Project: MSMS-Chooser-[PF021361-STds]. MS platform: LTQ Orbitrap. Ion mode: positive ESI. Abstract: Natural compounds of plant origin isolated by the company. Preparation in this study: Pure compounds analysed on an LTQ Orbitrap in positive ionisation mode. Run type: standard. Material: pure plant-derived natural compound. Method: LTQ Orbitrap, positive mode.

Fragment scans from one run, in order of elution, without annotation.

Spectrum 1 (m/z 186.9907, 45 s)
61.011[10]
62.019[16]
62.991[29]
78.014[100]
79.017[8]
79.022[56]
80.009[14]
81.017[10]
125.989[28]
126.987[43]
134.994[9]
146.986[9]
147.984[22]
154.947[9]
155.954[31]
155.990[18]
156.989[62]
157.952[26]

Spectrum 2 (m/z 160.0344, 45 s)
61.011[1]
62.015[1]
63.007[1]
63.998[3]
65.994[5]
66.997[1]
79.022[76]
80.021[21]
80.025[66]
81.017[100]
82.021[68]

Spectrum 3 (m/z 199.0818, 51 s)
57.070[14]
65.006[100]
74.097[2]
79.022[4]
121.068[93]

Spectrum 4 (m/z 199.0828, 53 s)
57.071[14]
65.006[100]
79.022[2]
121.068[97]

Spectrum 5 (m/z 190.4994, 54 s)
59.050[2]
61.012[17]
62.019[14]
63.999[4]
79.022[100]
80.025[2]
115.076[2]
135.003[2]
144.086[2]
162.952[5]
179.954[38]
180.956[5]

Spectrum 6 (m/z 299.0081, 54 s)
61.011[19]
90.948[9]
134.956[12]
150.951[16]
152.967[12]
164.931[19]
177.003[24]
178.946[13]
182.941[17]
192.998[11]
193.963[26]
194.971[9]
195.014[61]
196.957[15]
220.993[43]
238.963[22]
239.004[100]
299.007[18]

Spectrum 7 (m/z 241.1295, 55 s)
56.966[1]
57.071[11]
61.011[1]
62.019[2]
65.006[9]
84.960[84]
102.970[12]
120.981[3]
121.068[49]
134.979[2]
152.990[2]
162.952[1]
162.974[25]
179.954[1]
180.984[100]
198.995[19]
204.000[2]

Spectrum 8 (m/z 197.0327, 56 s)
56.965[10]
57.071[49]
61.011[9]
79.022[30]
107.000[12]
116.005[100]
125.010[22]
128.023[10]
134.956[19]
137.029[85]
146.007[21]
146.034[18]
150.951[35]
152.967[23]
158.024[13]
167.030[65]
168.961[19]
180.966[15]

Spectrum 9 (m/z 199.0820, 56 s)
57.071[27]
65.006[17]
79.022[4]
121.068[100]

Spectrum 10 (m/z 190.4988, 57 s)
59.050[3]
61.011[19]
62.019[14]
63.998[2]
79.022[100]
92.012[2]
102.948[2]
112.076[2]
113.108[3]
115.075[3]
121.150[2]
128.913[2]
162.951[5]
179.954[39]
180.954[4]

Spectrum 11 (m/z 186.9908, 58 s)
57.071[17]
61.011[30]
62.019[20]
62.991[29]
78.014[100]
79.022[64]
80.010[12]
81.017[10]
118.967[9]
125.989[25]
126.988[27]
146.985[9]
147.984[18]
155.955[26]
155.991[14]
156.989[47]
157.952[18]
181.950[11]

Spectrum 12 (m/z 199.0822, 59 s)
57.071[24]
65.006[18]
79.022[4]
121.068[100]

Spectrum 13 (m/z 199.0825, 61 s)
57.071[24]
65.006[19]
74.097[2]
79.022[4]
121.068[100]
152.951[1]

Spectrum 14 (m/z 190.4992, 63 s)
59.050[4]
60.002[2]
61.011[22]
62.019[18]
63.998[3]
79.022[100]
121.856[2]
123.992[2]
162.952[5]
179.955[33]
180.954[5]

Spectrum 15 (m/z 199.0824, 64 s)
57.071[26]
65.006[27]
74.097[5]
79.022[5]
121.068[100]
152.951[5]
170.962[2]

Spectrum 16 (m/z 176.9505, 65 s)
79.022[2]
86.004[6]
95.009[5]
107.000[13]
107.998[6]
108.995[4]
116.005[100]
117.003[44]
125.010[20]
126.008[10]
132.961[2]
137.001[3]
137.999[3]
146.007[9]
147.004[10]
148.956[4]
150.971[3]
166.966[2]

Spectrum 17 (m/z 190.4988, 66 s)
59.050[6]
61.011[19]
62.019[22]
63.998[4]
79.022[100]
80.025[3]
115.075[4]
162.952[6]
179.954[33]
180.956[4]

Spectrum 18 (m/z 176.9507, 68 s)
79.022[2]
86.004[5]
95.009[5]
107.000[11]
107.998[6]
108.995[3]
116.005[100]
117.003[44]
125.010[20]
126.008[10]
132.960[3]
137.001[2]
137.999[3]
146.007[12]
147.005[11]
148.956[5]
150.971[4]
166.967[3]

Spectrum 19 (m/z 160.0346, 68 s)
61.011[2]
62.015[1]
63.007[2]
63.998[4]
65.002[1]
65.994[3]
66.997[1]
79.022[71]
80.021[20]
80.025[63]
81.017[100]
82.021[59]
113.964[3]
116.005[4]
118.002[3]
131.974[3]

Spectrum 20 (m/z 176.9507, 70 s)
79.022[2]
86.004[7]
95.009[5]
107.000[15]
107.998[6]
108.994[3]
116.005[100]
117.003[54]
125.010[22]
126.008[9]
132.961[4]
137.001[4]
137.999[5]
146.007[10]
147.005[12]
148.956[6]
150.972[4]
166.966[4]

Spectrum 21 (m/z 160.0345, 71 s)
61.011[1]
62.015[1]
63.007[1]
63.998[4]
65.994[3]
79.022[75]
80.021[22]
80.025[66]
81.017[100]
82.021[65]
113.964[4]
116.005[7]
117.003[1]
118.002[5]
125.010[1]
131.974[3]

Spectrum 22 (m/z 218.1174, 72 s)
61.011[10]
68.050[100]
79.022[4]
110.019[5]
120.838[4]
130.830[4]
132.961[32]
133.960[6]
148.955[35]
150.972[33]
151.075[12]
155.008[4]
157.010[7]
159.006[16]
166.966[22]
176.950[19]
194.961[37]
218.118[7]

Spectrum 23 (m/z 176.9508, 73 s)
79.022[4]
86.004[7]
95.009[4]
97.995[3]
107.000[13]
107.998[4]
116.005[100]
117.003[45]
125.011[20]
126.008[12]
132.961[4]
137.002[3]
137.999[4]
146.007[12]
147.005[12]
148.956[7]
150.972[5]
166.967[4]

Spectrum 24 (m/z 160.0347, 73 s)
63.007[2]
63.998[4]
65.994[4]
72.938[1]
79.022[76]
80.021[23]
80.025[68]
81.017[100]
82.021[63]
86.004[1]
90.948[2]
113.964[6]
116.005[9]
117.003[2]
118.002[2]
125.010[2]
127.007[1]
131.974[5]

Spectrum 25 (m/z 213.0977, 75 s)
55.017[2]
65.006[31]
71.086[60]
79.022[6]
88.076[2]
135.084[100]
148.972[7]
150.951[6]
151.959[4]
165.129[2]
166.983[4]
168.962[2]

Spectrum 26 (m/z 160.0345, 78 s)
61.011[1]
63.998[3]
65.994[3]
72.938[3]
79.022[69]
80.021[21]
80.025[60]
81.017[100]
82.021[63]
86.004[3]
90.948[1]
107.000[2]
113.964[9]
116.005[18]
117.003[3]
118.001[3]
125.010[5]
131.974[8]

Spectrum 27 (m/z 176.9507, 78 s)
79.022[5]
86.004[6]
95.009[5]
97.995[2]
107.000[10]
107.997[6]
108.995[3]
116.005[100]
117.003[45]
125.010[22]
126.008[8]
132.961[5]
137.999[4]
146.007[11]
147.005[13]
148.955[7]
150.971[8]
166.966[5]

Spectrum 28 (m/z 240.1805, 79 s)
59.050[4]
61.011[1]
62.019[2]
84.960[81]
102.970[11]
103.075[5]
120.981[3]
134.978[2]
138.991[1]
152.989[1]
162.952[1]
162.973[25]
179.954[1]
180.984[100]
198.994[21]

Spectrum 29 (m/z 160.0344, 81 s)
63.007[2]
63.998[3]
65.994[4]
72.938[2]
79.022[80]
80.021[23]
80.025[66]
81.017[100]
82.021[65]
90.948[3]
95.009[1]
107.000[3]
113.963[11]
116.005[24]
117.003[6]
118.001[5]
125.010[5]
131.974[8]

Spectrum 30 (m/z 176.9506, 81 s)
79.022[4]
86.004[7]
95.009[5]
107.000[9]
107.998[3]
108.994[4]
116.005[100]
117.003[43]
125.010[17]
126.008[6]
132.960[7]
137.002[5]
146.007[9]
147.004[10]
148.955[10]
150.971[7]
153.958[3]
166.966[5]
